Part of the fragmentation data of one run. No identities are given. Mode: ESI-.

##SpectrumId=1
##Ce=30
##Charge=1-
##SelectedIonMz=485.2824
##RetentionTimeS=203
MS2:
485.2827 (100)
485.2010 (1)
//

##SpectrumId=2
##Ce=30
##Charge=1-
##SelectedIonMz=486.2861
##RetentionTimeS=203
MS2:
486.2860 (100)
395.8778 (1)
161.8975 (1)
193.8857 (1)
82.9393 (1)
//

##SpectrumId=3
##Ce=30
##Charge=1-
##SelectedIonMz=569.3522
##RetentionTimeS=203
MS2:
282.2520 (100)
283.2550 (58)
284.2577 (45)
281.2487 (44)
509.3340 (17)
//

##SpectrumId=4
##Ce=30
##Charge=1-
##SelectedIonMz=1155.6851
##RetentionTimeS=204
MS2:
112.9855 (100)
281.2487 (32)
506.3292 (11)
390.3724 (7)
718.2075 (7)
407.4591 (6)
137.1477 (6)
290.7964 (6)
118.1472 (6)
//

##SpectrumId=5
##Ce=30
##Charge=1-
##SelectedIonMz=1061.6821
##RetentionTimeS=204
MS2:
281.2488 (100)
255.2333 (61)
480.3094 (52)
506.3254 (35)
666.4304 (8)
589.3058 (8)
188.0392 (7)
352.2377 (7)
452.5337 (7)
123.1310 (6)
155.8190 (6)
84.9470 (6)
//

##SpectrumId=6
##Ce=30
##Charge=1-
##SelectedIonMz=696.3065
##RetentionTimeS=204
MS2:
174.9560 (100)
146.9609 (29)
148.8296 (15)
148.8400 (10)
148.8491 (9)
148.8208 (7)
148.8580 (5)
148.8118 (5)
148.8846 (5)
352.8268 (4)
676.8976 (4)
274.2852 (4)
148.8664 (3)
85.8983 (3)
409.7805 (3)
281.2503 (3)
113.1174 (3)
148.9194 (3)
76.0332 (3)
//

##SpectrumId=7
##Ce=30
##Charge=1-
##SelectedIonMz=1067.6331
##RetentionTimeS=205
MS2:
281.2487 (100)
478.2940 (45)
214.0486 (4)
//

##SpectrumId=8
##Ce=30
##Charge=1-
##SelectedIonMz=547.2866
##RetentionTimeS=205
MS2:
282.2520 (100)
281.2487 (37)
479.2970 (10)
//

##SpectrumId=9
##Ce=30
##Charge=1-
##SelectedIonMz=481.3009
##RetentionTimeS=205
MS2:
282.2521 (100)
284.2577 (70)
283.2551 (53)
281.2487 (29)
256.2369 (3)
//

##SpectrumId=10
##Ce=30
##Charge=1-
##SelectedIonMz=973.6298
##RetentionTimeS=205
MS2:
281.2486 (100)
255.2330 (28)
478.2938 (14)
452.2781 (13)
101.1134 (4)
469.1577 (4)
545.7844 (4)
622.1889 (4)
158.1516 (4)
207.1897 (4)
92.1054 (4)
162.8618 (3)
107.1154 (3)
199.8230 (3)
//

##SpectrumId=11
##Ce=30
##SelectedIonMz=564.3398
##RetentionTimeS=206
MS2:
279.2330 (100)
504.3094 (14)
224.0690 (5)
//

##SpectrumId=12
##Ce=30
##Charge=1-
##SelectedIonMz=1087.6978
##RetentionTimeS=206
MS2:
281.2487 (100)
506.3254 (43)
//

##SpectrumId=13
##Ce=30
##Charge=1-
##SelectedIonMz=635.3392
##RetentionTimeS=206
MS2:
112.9854 (100)
113.9885 (7)
281.2489 (3)
//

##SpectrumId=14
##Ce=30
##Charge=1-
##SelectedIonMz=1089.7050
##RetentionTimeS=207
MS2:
281.2486 (100)
282.2521 (57)
507.3286 (38)
506.3253 (28)
508.3323 (27)
283.2548 (18)
261.2705 (7)
253.2626 (7)
294.0178 (7)
185.8527 (6)
176.0197 (6)
275.9496 (6)
//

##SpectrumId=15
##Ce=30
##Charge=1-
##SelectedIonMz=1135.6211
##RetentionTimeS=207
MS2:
281.2486 (100)
478.2941 (90)
406.2909 (9)
423.2483 (8)
516.9366 (8)
248.9502 (7)
911.3755 (7)
75.0328 (6)
417.8056 (6)
//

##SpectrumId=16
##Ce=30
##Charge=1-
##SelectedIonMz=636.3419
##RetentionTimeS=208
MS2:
112.9855 (100)
148.8316 (49)
148.8223 (29)
148.8415 (28)
148.8499 (23)
148.8134 (19)
281.2484 (18)
113.9889 (16)
148.8592 (14)
305.7096 (12)
561.1403 (12)
114.9900 (12)
194.0676 (12)
90.9192 (11)
296.0954 (11)
237.9770 (10)
518.2435 (10)
//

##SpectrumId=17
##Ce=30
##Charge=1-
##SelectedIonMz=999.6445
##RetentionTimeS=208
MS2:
281.2486 (100)
478.2939 (16)
//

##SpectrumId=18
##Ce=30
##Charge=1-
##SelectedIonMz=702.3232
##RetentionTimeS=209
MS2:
112.9854 (100)
281.2479 (4)
//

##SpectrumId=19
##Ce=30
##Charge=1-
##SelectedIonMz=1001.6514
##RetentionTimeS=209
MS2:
282.2521 (100)
281.2486 (100)
283.2556 (34)
479.2993 (16)
478.2958 (13)
480.2999 (11)
603.0886 (5)
258.1420 (5)
405.8843 (5)
919.8879 (5)
405.7925 (5)
667.6395 (5)
241.8487 (5)
568.9612 (5)
232.9756 (4)
200.1113 (4)
118.1279 (4)
//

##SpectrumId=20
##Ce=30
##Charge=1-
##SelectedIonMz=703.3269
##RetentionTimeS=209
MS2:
112.9855 (100)
113.9888 (8)
276.9149 (6)
281.2491 (6)
199.8328 (5)
442.8967 (5)
275.7204 (5)
//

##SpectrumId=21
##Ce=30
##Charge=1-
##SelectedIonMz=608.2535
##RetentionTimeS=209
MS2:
562.2469 (100)
112.9854 (43)
298.0012 (40)
485.2834 (26)
196.0383 (23)
401.1800 (19)
516.2448 (12)
281.2488 (11)
164.9276 (11)
279.9902 (10)
426.2538 (9)
223.9628 (9)
486.2921 (8)
520.4600 (8)
257.7993 (8)
604.1957 (7)
//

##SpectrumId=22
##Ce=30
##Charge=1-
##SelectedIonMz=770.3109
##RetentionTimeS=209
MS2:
112.9854 (100)
180.9732 (8)
558.4064 (5)
382.0262 (5)
735.5772 (4)
341.7462 (4)
85.0008 (4)
//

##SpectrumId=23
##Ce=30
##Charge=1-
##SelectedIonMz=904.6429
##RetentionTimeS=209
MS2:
383.2923 (100)
148.8283 (34)
148.8382 (29)
148.8470 (19)
148.8115 (17)
148.8186 (16)
409.3069 (14)
127.0509 (13)
148.8551 (12)
762.2798 (11)
545.2990 (10)
208.0190 (9)
148.8808 (9)
786.5732 (8)
443.4789 (8)
557.7986 (8)
200.0873 (8)
281.2484 (8)
136.1095 (8)
//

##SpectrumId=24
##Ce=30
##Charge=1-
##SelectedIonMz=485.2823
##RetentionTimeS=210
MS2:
485.2827 (100)
173.4886 (1)
//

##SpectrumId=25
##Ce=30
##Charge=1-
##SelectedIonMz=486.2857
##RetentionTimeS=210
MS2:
486.2860 (100)
267.0593 (1)
87.1211 (1)
463.8199 (1)
249.7670 (1)
308.9991 (1)
//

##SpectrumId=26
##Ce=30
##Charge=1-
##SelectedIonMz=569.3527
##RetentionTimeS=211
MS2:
282.2520 (100)
283.2549 (52)
284.2577 (51)
281.2487 (42)
509.3342 (17)
100.9333 (5)
242.0803 (3)
//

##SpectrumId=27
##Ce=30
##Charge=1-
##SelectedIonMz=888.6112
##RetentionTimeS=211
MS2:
281.2486 (100)
478.2936 (13)
//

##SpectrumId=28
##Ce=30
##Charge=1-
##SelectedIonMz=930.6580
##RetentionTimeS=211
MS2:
409.3070 (100)
145.0618 (10)
127.0511 (9)
391.2968 (8)
347.3063 (8)
365.3169 (4)
//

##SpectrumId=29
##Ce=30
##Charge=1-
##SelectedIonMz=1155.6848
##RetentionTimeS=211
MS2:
112.9854 (100)
148.8298 (67)
148.8391 (45)
148.8473 (36)
148.8217 (30)
148.8138 (24)
506.3242 (20)
148.8554 (19)
302.7245 (17)
148.8631 (17)
281.2483 (16)
953.3287 (15)
678.8757 (14)
1083.0864 (14)
242.1563 (14)
178.8745 (14)
147.0474 (14)
398.4784 (13)
196.2464 (13)
550.9268 (13)
222.8021 (12)
88.8720 (12)
//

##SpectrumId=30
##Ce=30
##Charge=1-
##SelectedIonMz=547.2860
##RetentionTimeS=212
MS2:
282.2520 (100)
281.2487 (33)
479.2982 (9)
//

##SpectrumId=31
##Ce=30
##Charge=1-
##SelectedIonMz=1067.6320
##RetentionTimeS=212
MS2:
281.2485 (100)
478.2939 (45)
410.3104 (11)
409.3068 (8)
935.2562 (4)
745.9213 (4)
497.7403 (4)
397.1232 (3)
554.0698 (3)
//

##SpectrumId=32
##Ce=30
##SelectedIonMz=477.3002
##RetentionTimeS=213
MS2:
409.3071 (100)
145.0617 (21)
127.0512 (21)
280.2364 (19)
347.3065 (16)
391.2964 (8)
279.2331 (6)
365.3173 (5)
//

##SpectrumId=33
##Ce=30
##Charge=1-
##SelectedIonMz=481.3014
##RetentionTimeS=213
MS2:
282.2520 (100)
284.2575 (70)
283.2549 (52)
281.2483 (28)
115.9150 (3)
216.0540 (3)
//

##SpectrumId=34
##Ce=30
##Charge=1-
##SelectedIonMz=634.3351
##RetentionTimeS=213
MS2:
112.9854 (100)
281.2486 (7)
//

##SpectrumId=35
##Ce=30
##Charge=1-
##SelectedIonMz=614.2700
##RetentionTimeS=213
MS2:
281.2486 (100)
478.2941 (35)
410.3107 (6)
//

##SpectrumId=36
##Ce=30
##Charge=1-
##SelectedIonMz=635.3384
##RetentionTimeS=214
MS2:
112.9854 (100)
113.9886 (7)
281.2484 (4)
396.9703 (3)
//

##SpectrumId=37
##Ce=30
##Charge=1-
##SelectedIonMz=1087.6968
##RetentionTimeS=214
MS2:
281.2486 (100)
506.3249 (64)
506.2833 (5)
242.0795 (4)
787.5240 (3)
//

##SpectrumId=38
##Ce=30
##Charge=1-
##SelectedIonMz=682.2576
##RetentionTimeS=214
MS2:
281.2486 (100)
478.2937 (50)
112.9850 (9)
410.3106 (8)
300.9833 (4)
172.9380 (3)
299.9431 (3)
//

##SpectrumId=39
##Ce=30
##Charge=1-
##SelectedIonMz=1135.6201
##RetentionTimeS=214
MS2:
478.2931 (100)
281.2488 (100)
409.3083 (25)
410.3124 (13)
690.1085 (12)
409.3717 (10)
321.9022 (10)
856.5461 (10)
155.8922 (10)
163.1889 (9)
737.3152 (9)
231.2881 (9)
356.0615 (9)
80.0863 (9)
858.2844 (9)
122.0479 (8)
//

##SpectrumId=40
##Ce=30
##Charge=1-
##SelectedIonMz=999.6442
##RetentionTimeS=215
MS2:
281.2486 (100)
478.2940 (22)
409.3071 (7)
410.3103 (4)
//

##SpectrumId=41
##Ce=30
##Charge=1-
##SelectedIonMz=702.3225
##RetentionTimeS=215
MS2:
112.9855 (100)
281.2497 (5)
180.9730 (3)
//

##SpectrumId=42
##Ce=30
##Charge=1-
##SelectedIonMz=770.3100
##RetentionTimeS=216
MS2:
112.9854 (100)
180.9726 (11)
318.7452 (5)
652.8119 (5)
544.2927 (4)
434.1543 (4)
364.1932 (4)
405.4833 (3)
//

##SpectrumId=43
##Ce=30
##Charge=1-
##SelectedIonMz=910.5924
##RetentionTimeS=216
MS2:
409.3070 (100)
281.2488 (65)
478.2944 (19)
347.3067 (12)
180.2054 (8)
359.9106 (7)
410.3109 (7)
407.1123 (7)
104.8542 (6)
//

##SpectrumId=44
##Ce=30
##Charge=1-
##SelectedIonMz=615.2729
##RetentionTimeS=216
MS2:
282.2521 (100)
479.2973 (60)
281.2486 (53)
411.3138 (9)
462.2383 (6)
544.2225 (6)
452.4410 (6)
277.9506 (5)
87.0815 (5)
109.9081 (5)
//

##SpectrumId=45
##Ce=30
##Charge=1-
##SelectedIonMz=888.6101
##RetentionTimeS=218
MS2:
281.2486 (100)
478.2941 (26)
196.0379 (4)
293.2118 (3)
//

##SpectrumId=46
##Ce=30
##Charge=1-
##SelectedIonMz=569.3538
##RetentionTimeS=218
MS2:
282.2521 (100)
283.2548 (57)
284.2578 (48)
281.2487 (46)
509.3327 (25)
224.0688 (7)
100.9333 (6)
158.9755 (6)
347.1861 (4)
257.9955 (4)
492.9513 (4)
213.0012 (3)
141.1174 (3)
//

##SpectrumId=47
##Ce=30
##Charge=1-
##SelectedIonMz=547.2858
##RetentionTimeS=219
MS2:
282.2520 (100)
281.2485 (36)
479.2976 (20)
196.0378 (4)
//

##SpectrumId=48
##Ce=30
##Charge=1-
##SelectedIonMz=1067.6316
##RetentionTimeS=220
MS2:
281.2488 (100)
478.2939 (95)
409.3067 (12)
410.3098 (9)
196.0374 (4)
178.9092 (4)
1020.1105 (4)
600.5787 (4)
333.0812 (4)
721.6717 (4)
1046.2776 (4)
867.7950 (4)
886.9504 (4)
336.8713 (4)
746.2913 (4)
114.1291 (4)
//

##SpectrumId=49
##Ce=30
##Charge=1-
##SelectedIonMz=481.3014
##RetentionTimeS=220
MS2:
282.2522 (100)
284.2577 (63)
283.2549 (50)
281.2483 (29)
148.8267 (16)
148.8371 (16)
148.8469 (9)
148.8176 (8)
148.8560 (6)
148.8659 (5)
148.8081 (5)
192.1057 (5)
125.0831 (4)
210.0766 (4)
146.8138 (4)
221.1987 (4)
423.8561 (4)
204.1607 (4)
//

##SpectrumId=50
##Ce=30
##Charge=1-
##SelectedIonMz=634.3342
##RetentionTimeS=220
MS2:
112.9854 (100)
281.2486 (6)
//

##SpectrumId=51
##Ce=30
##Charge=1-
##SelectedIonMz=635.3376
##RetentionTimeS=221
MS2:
112.9855 (100)
113.9888 (7)
282.2526 (4)
485.2824 (3)
//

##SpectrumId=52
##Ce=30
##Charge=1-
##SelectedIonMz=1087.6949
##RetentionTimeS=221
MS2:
281.2486 (100)
506.3252 (75)
343.7503 (4)
224.0680 (4)
688.5849 (4)
543.8602 (4)
156.1399 (4)
443.7375 (3)
738.9499 (3)
278.2444 (3)
289.2531 (3)
124.8619 (3)
536.9664 (3)
//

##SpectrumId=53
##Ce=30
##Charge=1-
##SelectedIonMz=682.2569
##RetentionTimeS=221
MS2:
281.2486 (100)
478.2942 (71)
112.9853 (11)
196.0378 (8)
410.3105 (5)
485.5190 (3)
380.7607 (3)
214.0486 (3)
//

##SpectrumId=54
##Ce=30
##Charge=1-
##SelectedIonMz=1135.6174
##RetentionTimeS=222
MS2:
478.2941 (100)
281.2491 (64)
390.7365 (9)
242.9985 (8)
534.4987 (7)
295.9455 (7)
515.7631 (7)
180.1574 (6)
//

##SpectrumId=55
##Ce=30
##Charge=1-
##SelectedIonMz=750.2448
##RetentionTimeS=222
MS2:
478.2946 (100)
281.2489 (68)
112.9854 (19)
160.8176 (12)
252.9085 (11)
551.0561 (10)
247.2041 (10)
402.2456 (9)
//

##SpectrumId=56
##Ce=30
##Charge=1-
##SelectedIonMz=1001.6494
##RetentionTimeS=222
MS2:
281.2489 (100)
282.2520 (82)
479.2981 (48)
480.3025 (31)
407.4339 (20)
693.7668 (20)
283.2551 (18)
911.7679 (16)
789.2830 (15)
954.1112 (15)
434.7613 (14)
115.8647 (13)
183.0474 (12)
183.2005 (11)
//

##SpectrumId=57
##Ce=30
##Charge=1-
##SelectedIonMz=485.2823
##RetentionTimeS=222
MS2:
485.2826 (100)
485.3658 (1)
485.1998 (1)
//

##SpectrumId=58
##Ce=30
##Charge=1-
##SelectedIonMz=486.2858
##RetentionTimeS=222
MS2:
486.2860 (100)
417.0072 (1)
171.9601 (1)
423.6632 (1)
482.2834 (1)
195.8096 (1)
112.1120 (1)
//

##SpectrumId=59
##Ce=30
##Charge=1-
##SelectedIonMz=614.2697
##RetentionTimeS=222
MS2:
281.2486 (100)
478.2939 (56)
410.3104 (5)
196.0378 (5)
//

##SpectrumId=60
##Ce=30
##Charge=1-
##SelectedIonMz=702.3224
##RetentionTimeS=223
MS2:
112.9855 (100)
//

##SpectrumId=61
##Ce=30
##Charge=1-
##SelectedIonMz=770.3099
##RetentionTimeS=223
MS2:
112.9855 (100)
180.9727 (9)
457.0944 (3)
82.0709 (3)
136.8664 (3)
612.2299 (3)
//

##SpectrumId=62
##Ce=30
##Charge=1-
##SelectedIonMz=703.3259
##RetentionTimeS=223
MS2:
112.9855 (100)
113.9885 (10)
407.8511 (6)
457.8733 (6)
477.4240 (6)
139.9734 (5)
273.7003 (5)
269.9466 (5)
253.7568 (5)
172.1959 (5)
109.9884 (5)
103.8575 (4)
//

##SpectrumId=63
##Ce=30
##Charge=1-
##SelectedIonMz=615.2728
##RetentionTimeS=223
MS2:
282.2520 (100)
479.2971 (72)
281.2484 (41)
478.2945 (11)
409.2986 (8)
411.3135 (8)
198.9547 (7)
133.0334 (6)
383.9329 (6)
382.2213 (6)
335.8275 (6)
167.2130 (6)
409.2653 (6)
158.1963 (5)
100.0421 (5)
127.1015 (5)
170.9987 (5)
//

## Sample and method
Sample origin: Helicoverpa armigera
Instrument: Thermo Fusion Tribrid Orbitrap
Sample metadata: time: late response (48 h); medium: artificial diet; material: whole larvae; method: negative mode; treatment: artificial diet with rCanPI-7 protease inhibitor; sample source: Late
Title: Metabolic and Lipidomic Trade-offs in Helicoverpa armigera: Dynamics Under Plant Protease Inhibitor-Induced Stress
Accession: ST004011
